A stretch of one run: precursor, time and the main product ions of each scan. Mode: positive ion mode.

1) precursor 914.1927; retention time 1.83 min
M/Z,relative abundance
136.0784,15.6
176.9336,4.6
199.1279,4.7
291.1270,12.0
292.1695,4.7
293.1751,100.0
294.1769,15.5
295.1582,12.1
311.1695,6.9
510.5446,4.7
537.0515,6.8
602.0243,5.1
622.0285,9.8
644.0118,29.8

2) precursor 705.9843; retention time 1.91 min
M/Z,relative abundance
229.1164,6.0
268.9849,6.0
389.0936,6.3
561.9949,6.8
582.0080,9.4
602.0236,46.3
602.0754,6.7
622.0417,6.1
644.0107,100.0
644.9363,6.4
645.0026,11.1
685.9719,15.5
689.9899,9.0
705.9860,61.3

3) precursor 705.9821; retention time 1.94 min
M/Z,relative abundance
180.9325,6.5
355.0012,6.9
377.0471,5.9
488.0732,6.6
553.9603,6.5
569.1384,7.7
582.0131,14.4
602.0148,60.4
603.0383,10.5
622.0248,10.2
644.0123,100.0
645.0113,11.5
685.9596,7.3
705.9770,72.0

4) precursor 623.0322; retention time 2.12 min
M/Z,relative abundance
289.9423,6.8
331.9544,10.8
351.9577,8.6
393.9697,22.3
413.9757,12.5
415.9719,13.9
455.9864,20.7
457.9822,6.9
475.9925,22.0
477.9891,40.5
540.0055,100.0
541.0084,12.4
558.0147,33.5
623.0319,97.7

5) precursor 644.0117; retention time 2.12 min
M/Z,relative abundance
96.0899,7.2
157.0737,7.0
190.0731,7.0
336.9444,10.1
344.3776,7.1
407.1784,6.4
518.0016,10.8
542.0140,10.2
582.0104,8.8
602.0250,50.8
603.0244,7.6
619.9587,7.2
639.9725,7.3
644.0097,100.0

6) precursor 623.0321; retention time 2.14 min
M/Z,relative abundance
289.9423,6.9
331.9536,10.8
351.9591,8.6
393.9691,22.3
413.9759,15.0
415.9711,13.9
455.9864,20.2
457.9832,5.5
475.9922,24.6
477.9883,40.5
540.0054,100.0
541.0071,11.1
558.0160,34.4
623.0318,97.7

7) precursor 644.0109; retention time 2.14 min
M/Z,relative abundance
187.1471,7.1
425.1814,6.0
453.9926,7.4
487.1315,7.1
506.0394,5.9
518.0048,15.9
537.2292,5.7
541.9945,6.3
543.1697,5.8
582.0148,12.5
592.1108,5.9
602.0204,53.2
603.0245,22.6
644.0107,100.0

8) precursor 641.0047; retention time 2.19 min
M/Z,relative abundance
246.0985,5.8
294.0854,6.3
310.9754,9.1
328.1213,5.9
330.9982,6.6
435.9893,5.9
519.9970,5.8
534.1055,7.1
601.9149,6.2
602.0250,100.0
603.0237,22.0
638.0000,6.3
638.2928,6.6
641.0047,21.6

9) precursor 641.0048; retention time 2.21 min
M/Z,relative abundance
95.0938,6.6
217.1210,5.0
253.1140,6.0
318.0123,8.1
341.1351,5.7
346.0993,8.1
401.1463,6.1
519.9559,5.2
582.0042,7.5
582.0394,6.4
602.0200,100.0
603.0251,24.8
619.9875,5.5
641.0120,20.6

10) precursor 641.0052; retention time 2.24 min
M/Z,relative abundance
217.1269,6.8
279.0368,6.1
323.1415,7.2
434.9798,6.8
478.0093,7.5
518.0009,10.4
533.1139,6.9
540.0052,9.0
540.9933,6.3
602.0156,100.0
603.0183,26.2
622.0378,8.2
639.2957,10.0
641.0024,19.2

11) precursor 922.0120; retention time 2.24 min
M/Z,relative abundance
168.0526,2.6
279.0953,3.4
301.0714,12.8
333.0470,2.5
382.1804,2.8
447.2198,3.1
451.9855,2.6
492.1128,2.8
533.1066,3.2
560.0265,3.0
623.0158,2.8
644.0059,4.6
789.9844,4.0
922.0161,100.0

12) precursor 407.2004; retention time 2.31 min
M/Z,relative abundance
115.0459,6.3
130.0897,38.9
131.0880,5.8
174.0614,8.9
201.1285,7.1
213.1281,6.7
230.1033,6.8
230.1365,12.9
244.1213,8.1
248.1129,100.0
249.1178,16.6
259.1052,5.8
262.1272,7.2
323.1947,18.7

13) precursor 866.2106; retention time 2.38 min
M/Z,relative abundance
245.1861,100.0
246.1889,19.6
279.0919,7.4
313.1234,7.1
497.5877,7.6
502.9848,6.7
516.5380,6.1
582.0385,8.3
617.0707,7.1
622.0318,40.0
623.0334,6.3
631.0860,8.6
643.9969,7.8
707.6404,8.3

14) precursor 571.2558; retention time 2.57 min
M/Z,relative abundance
133.0527,14.5
184.1407,6.3
197.1332,6.0
226.0270,6.2
228.1307,6.4
245.1860,7.0
276.1437,10.0
291.1139,8.3
292.1643,6.6
293.1724,34.9
294.1791,18.1
295.1351,6.4
301.0713,100.0
302.0769,12.0

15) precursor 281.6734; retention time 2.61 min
M/Z,relative abundance
110.0776,13.3
116.0735,20.0
120.0844,100.0
121.0860,17.2
124.0912,15.3
138.0707,11.8
156.0151,17.4
164.1280,14.9
166.0678,21.5
185.0963,14.1
204.0448,35.9
220.1133,14.4
237.1312,24.4
280.0914,19.0

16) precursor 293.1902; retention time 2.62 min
M/Z,relative abundance
102.0973,24.5
123.1220,30.7
145.0530,21.8
146.0533,4.4
202.1085,100.0
203.1126,9.0
228.1208,5.4

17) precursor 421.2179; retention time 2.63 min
M/Z,relative abundance
98.0999,10.0
120.0889,8.4
133.0525,90.9
136.0816,10.9
144.1013,13.7
209.1281,9.2
210.1150,9.1
224.0611,9.5
246.1220,9.9
258.1313,40.7
262.1254,28.6
264.1396,13.9
276.1450,100.0
277.1463,22.5

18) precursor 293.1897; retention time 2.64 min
M/Z,relative abundance
99.0488,5.9
102.0972,30.3
123.1209,22.9
145.0521,13.5
162.0808,4.3
193.1449,4.7
202.1088,100.0
203.1122,7.2
204.1099,4.2

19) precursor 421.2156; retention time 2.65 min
M/Z,relative abundance
98.1012,21.7
133.0543,100.0
136.0799,7.9
144.1051,51.2
145.1065,8.0
203.0636,6.2
209.1297,6.8
224.0557,6.0
244.1177,12.2
258.1383,15.2
262.1290,60.8
263.1420,6.6
276.1449,86.4
277.1428,10.3

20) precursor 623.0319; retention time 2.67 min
M/Z,relative abundance
289.9423,7.6
331.9538,12.7
351.9602,9.9
393.9694,22.5
413.9756,13.8
415.9704,12.1
455.9869,17.6
457.9825,6.0
475.9930,19.2
477.9886,38.2
540.0059,100.0
541.0082,11.6
558.0167,33.9
623.0314,89.3

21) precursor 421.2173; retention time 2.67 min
M/Z,relative abundance
98.0999,15.2
133.0537,85.0
141.1063,6.4
144.1049,52.6
159.0964,7.7
209.1286,17.5
216.1204,9.8
243.1730,8.5
244.1165,11.8
258.1327,22.0
262.1282,65.9
263.1240,5.8
276.1451,100.0
277.1452,7.3

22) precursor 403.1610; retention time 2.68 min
M/Z,relative abundance
144.1055,13.9
169.0602,4.7
181.1332,5.2
187.1447,6.1
192.0681,8.3
196.0572,6.3
209.1339,7.4
210.1326,8.3
220.0960,100.0
221.1000,13.8
222.1060,5.3
224.0567,22.5
237.1200,4.5
248.0969,6.5

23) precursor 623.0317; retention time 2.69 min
M/Z,relative abundance
289.9433,7.1
331.9530,11.5
351.9591,8.1
393.9703,24.8
413.9764,14.2
415.9727,14.4
455.9867,22.1
457.9833,7.6
475.9935,26.5
477.9889,41.7
540.0060,100.0
541.0096,12.5
558.0178,34.5
623.0325,97.2

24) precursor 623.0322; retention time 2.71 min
M/Z,relative abundance
289.9440,7.3
331.9531,12.4
351.9591,8.9
393.9699,22.5
413.9755,13.5
415.9721,13.2
455.9871,20.7
457.9846,5.7
475.9933,24.0
477.9889,39.9
540.0060,100.0
541.0085,11.3
558.0167,33.3
623.0323,95.2

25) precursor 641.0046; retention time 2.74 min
M/Z,relative abundance
173.0762,10.0
214.1212,14.0
243.1069,10.0
276.1526,9.1
311.1862,11.0
331.1568,9.2
342.1482,9.4
352.0595,8.4
441.1532,9.4
482.1356,8.8
532.1729,9.9
602.0217,100.0
603.0266,11.7
641.0038,12.3

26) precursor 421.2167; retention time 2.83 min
M/Z,relative abundance
98.1019,4.8
115.0464,5.1
130.0890,8.6
133.0526,73.8
144.1047,46.2
145.1091,7.5
216.1230,7.6
243.1682,5.0
244.1187,30.1
262.1286,100.0
263.1311,10.7

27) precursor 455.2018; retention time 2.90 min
M/Z,relative abundance
98.1014,11.3
116.0739,19.3
130.0898,23.3
132.0839,9.5
133.0546,94.6
136.0786,9.0
144.1048,52.2
178.0830,12.0
200.1389,9.3
215.1390,21.1
228.1338,23.7
239.0875,16.2
244.1215,37.9
262.1292,100.0

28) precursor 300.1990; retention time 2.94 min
M/Z,relative abundance
102.0970,36.2
123.1205,26.9
128.1114,7.7
142.1274,7.7
143.1024,11.2
143.1190,20.3
145.0547,22.5
159.0668,14.2
189.1296,6.7
202.1082,100.0
216.1252,51.6
217.1255,8.1
228.1271,7.0
239.0924,8.0

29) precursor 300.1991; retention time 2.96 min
M/Z,relative abundance
102.0962,26.0
115.0438,14.3
123.1200,42.9
143.1200,42.6
144.1033,7.3
145.0529,17.4
159.0681,14.2
189.1288,9.2
193.1391,13.1
202.1090,100.0
203.1122,15.2
216.1252,57.4
217.1255,9.0
284.1872,11.0

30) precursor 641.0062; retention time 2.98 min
M/Z,relative abundance
117.0808,11.1
171.0651,12.7
200.0452,13.1
209.1390,12.0
213.1223,12.7
279.1850,11.7
291.1533,10.4
302.1231,10.6
305.1388,10.3
330.0604,10.3
356.1611,13.1
517.1089,14.1
602.0204,100.0
603.0178,15.5

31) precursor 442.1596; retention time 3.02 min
M/Z,relative abundance
110.0777,11.1
130.0543,6.7
137.0862,6.0
166.0511,100.0
167.0552,9.0
186.0938,66.8
187.0972,7.7
201.1272,6.5
204.0676,21.6
243.0654,5.4
265.0604,5.6
277.0799,5.3
316.1749,5.2
379.1206,6.1

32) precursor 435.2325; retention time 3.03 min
M/Z,relative abundance
98.1017,5.7
115.0429,5.7
133.0530,83.2
144.1032,9.0
234.1156,14.5
257.1863,4.5
258.1339,16.3
276.1435,100.0
277.1464,11.6

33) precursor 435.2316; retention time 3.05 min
M/Z,relative abundance
98.1031,9.6
115.0448,7.1
132.0686,5.4
133.0532,100.0
134.0538,4.5
144.1045,11.1
161.0453,5.6
234.1136,5.4
258.1335,9.8
276.1441,77.1
277.1492,10.4
435.2277,4.1

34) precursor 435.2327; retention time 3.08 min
M/Z,relative abundance
98.1031,5.5
115.0449,8.5
132.0694,32.3
133.0534,100.0
134.0582,10.1
144.1034,7.9
199.1472,5.1
234.1134,14.5
240.1225,5.4
245.1494,16.6
258.1278,18.4
276.1452,96.7
277.1481,9.4
278.1462,4.8

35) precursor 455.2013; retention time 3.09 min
M/Z,relative abundance
119.0385,4.9
120.0838,14.0
130.0683,4.3
132.0837,50.0
133.0893,7.8
178.0880,98.2
179.0907,8.5
183.1102,5.1
200.1413,19.8
201.1423,4.2
228.1341,9.3
278.1025,14.6
296.1125,100.0
297.1181,15.8

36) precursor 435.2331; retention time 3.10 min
M/Z,relative abundance
98.1010,5.8
132.0698,9.6
133.0527,100.0
134.0566,9.0
144.1054,11.2
258.1353,18.0
276.1444,85.4
277.1487,6.5

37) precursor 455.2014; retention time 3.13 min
M/Z,relative abundance
120.0845,11.1
132.0847,58.0
133.0864,11.4
178.0884,100.0
179.0887,8.4
200.1408,8.2
201.1218,13.0
250.1072,10.1
278.0995,16.2
279.1041,7.5
296.1123,86.2
297.1147,8.9
298.1252,8.4
344.1304,10.0

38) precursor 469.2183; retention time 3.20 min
M/Z,relative abundance
115.0460,8.5
116.0759,9.7
133.0545,100.0
134.0579,10.4
144.1063,22.8
197.1313,19.9
214.1571,20.1
215.1450,13.2
215.1643,8.7
242.1481,20.2
258.1339,42.9
259.1351,8.7
276.1440,95.9
277.1514,16.8

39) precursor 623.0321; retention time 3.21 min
M/Z,relative abundance
289.9426,7.7
331.9543,11.6
351.9601,7.6
393.9688,24.4
413.9771,15.4
415.9709,13.4
455.9872,19.9
457.9846,5.9
475.9934,25.0
477.9891,41.9
540.0060,100.0
541.0085,12.1
558.0161,34.9
623.0321,97.5

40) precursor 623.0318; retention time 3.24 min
M/Z,relative abundance
289.9431,6.7
331.9534,11.4
351.9595,9.2
393.9700,24.2
413.9764,15.3
415.9728,13.8
455.9863,20.1
457.9829,6.6
475.9939,21.2
477.9886,38.7
540.0060,100.0
541.0084,10.7
558.0163,33.0
623.0324,92.2

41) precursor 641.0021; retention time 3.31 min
M/Z,relative abundance
115.1010,11.9
116.0757,10.7
208.1130,11.0
213.1253,17.2
242.1239,11.7
265.1584,14.6
284.1258,11.8
315.1289,10.7
415.2213,41.9
416.2254,14.1
579.1656,11.3
602.0206,100.0
603.0264,12.3
641.0026,23.7

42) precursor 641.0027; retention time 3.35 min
M/Z,relative abundance
132.1136,10.7
148.0017,8.4
200.0509,8.3
201.1289,10.0
213.1216,8.7
214.1305,10.7
243.0933,16.7
327.1723,8.2
331.0786,8.4
415.2126,14.0
472.1365,8.6
602.0227,100.0
603.0090,9.3
641.0099,9.1

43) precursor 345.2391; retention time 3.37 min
M/Z,relative abundance
114.1326,100.0
115.1374,8.9
120.0851,25.7
175.1225,11.2
185.1037,5.7
233.1651,19.1
234.1682,5.9
261.1589,6.8
271.1763,8.4
288.2018,10.6

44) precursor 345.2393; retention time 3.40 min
M/Z,relative abundance
114.1318,100.0
120.0856,16.1
175.1194,12.3
185.1058,8.7
233.1671,19.6
261.1613,5.5
288.2033,8.5

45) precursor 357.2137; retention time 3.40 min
M/Z,relative abundance
102.0928,11.2
115.0418,7.1
123.1218,18.0
159.0673,40.6
199.1832,24.2
202.1083,23.7
216.1241,100.0
217.1261,17.1
227.1399,7.3
242.1422,9.3
245.1778,8.2
255.1754,6.9
298.1989,8.3
319.2220,8.1

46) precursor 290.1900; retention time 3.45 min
M/Z,relative abundance
102.0964,20.4
105.0733,15.3
123.1186,18.3
137.0630,8.7
145.0531,37.8
145.1018,11.1
146.0551,11.2
163.1101,6.8
189.1015,7.6
201.0979,6.7
202.1079,100.0
203.1128,16.1
227.1441,14.2
245.1516,15.5

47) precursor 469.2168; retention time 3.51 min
M/Z,relative abundance
105.0757,9.8
115.0431,9.6
120.0846,21.2
132.0831,31.1
133.0533,100.0
159.0870,11.0
161.0482,12.1
170.0666,7.1
178.0888,9.8
179.0551,7.2
291.1670,15.1
292.1172,18.6
310.1280,54.5
331.1938,7.0

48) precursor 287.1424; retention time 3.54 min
M/Z,relative abundance
138.1326,6.4
184.1356,29.5
185.1403,5.3
216.1063,100.0
217.1095,13.9
218.1012,5.6
285.2028,6.0

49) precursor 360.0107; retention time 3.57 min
M/Z,relative abundance
217.0882,16.7
224.1213,12.2
234.1073,5.9
251.1473,12.8
255.0990,6.2
258.0271,6.1
258.1692,19.4
268.1036,6.3
279.1372,8.7
297.1486,100.0
298.1508,14.0
343.1556,21.7
354.0780,5.3
358.2541,7.1

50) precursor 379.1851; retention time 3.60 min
M/Z,relative abundance
166.0545,23.4
178.0527,24.5
220.0972,100.0
221.1019,14.2
234.1138,52.4
235.1167,8.7
248.0897,4.4

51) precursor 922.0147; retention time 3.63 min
M/Z,relative abundance
214.1256,4.3
223.0945,13.0
255.0949,4.0
272.0352,3.6
293.1491,3.7
314.1060,4.4
389.1862,4.0
417.1721,3.9
485.1896,4.5
495.1157,4.2
579.2505,4.8
590.1411,3.7
721.1621,3.5
922.0210,100.0

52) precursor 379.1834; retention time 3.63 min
M/Z,relative abundance
147.1212,9.8
161.0594,9.0
166.0495,16.7
178.0484,18.2
194.0420,9.0
220.0974,100.0
221.1010,14.1
222.0828,12.5
232.0971,13.4
233.1134,9.3
234.1101,21.1
235.0950,8.5
261.1222,11.8
271.1683,8.2

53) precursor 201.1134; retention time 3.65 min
M/Z,relative abundance
95.0919,100.0
109.0701,5.9
109.1056,21.7
113.1017,7.2
119.0930,9.3
123.0869,8.1
137.1012,7.6
140.9621,6.6
147.0803,9.0
149.0173,8.4
153.9590,6.2
158.0850,6.5
185.0526,6.0
187.0360,7.8

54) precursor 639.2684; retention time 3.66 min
M/Z,relative abundance
116.0715,6.2
136.0846,5.6
239.0599,10.1
245.0733,5.8
257.0674,36.6
258.0718,5.3
275.0803,100.0
276.0784,11.4
439.1631,66.1
440.1648,16.7
455.9794,5.3
478.0001,4.6
602.0220,19.1
603.0263,4.6

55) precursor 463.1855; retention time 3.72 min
M/Z,relative abundance
161.0576,3.3
171.1125,3.4
199.0363,10.4
201.1225,3.7
205.1184,3.1
247.0861,4.0
293.1097,3.1
323.0691,3.5
382.1430,4.0
405.1666,3.1
444.1883,5.0
448.0460,3.3
448.1780,3.4
463.1841,100.0

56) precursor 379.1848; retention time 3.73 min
M/Z,relative abundance
164.0364,19.2
165.0210,15.6
175.1166,10.6
178.0507,80.3
179.0573,9.7
192.0691,29.1
201.0909,9.4
222.0393,12.0
233.1058,10.7
234.1149,100.0
264.0969,13.1
271.1654,12.9
317.1710,10.4
377.1996,15.2

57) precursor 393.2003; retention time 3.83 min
M/Z,relative abundance
166.0502,12.4
178.0522,47.7
189.1331,4.6
234.1139,100.0
235.1161,16.7
391.2036,6.9

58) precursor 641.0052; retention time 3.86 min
M/Z,relative abundance
146.0915,7.6
263.1145,9.2
267.1877,7.7
299.1162,11.1
330.1720,7.4
349.2088,7.5
385.1114,7.8
391.1579,7.8
391.2036,13.9
397.1031,7.5
533.1904,7.7
602.0301,100.0
603.0093,10.9
641.0060,14.3

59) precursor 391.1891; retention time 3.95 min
M/Z,relative abundance
149.0258,10.3
164.0376,17.3
165.0209,10.3
166.0533,44.2
178.0534,100.0
194.0481,12.8
222.0418,36.8
232.0999,87.7
233.0999,19.4
234.1137,29.9
250.1094,18.1
278.1091,12.6
389.2010,12.5
389.2554,15.6

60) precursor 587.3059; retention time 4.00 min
M/Z,relative abundance
116.0757,11.2
213.1255,100.0
214.1278,9.1
232.0927,6.3
234.1136,85.2
235.1166,10.8
241.1796,6.0
262.1093,28.9
558.0209,7.3

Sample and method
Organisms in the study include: Trachymyrmex septentrionalis, Trichoderma sp. JKS1884
Mass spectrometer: maXis
Extract: dichloromethane:methanol 2:1
Time: day 2
Material: fungus garden
Treatment: Trichoderma sp. JKS1884
Study: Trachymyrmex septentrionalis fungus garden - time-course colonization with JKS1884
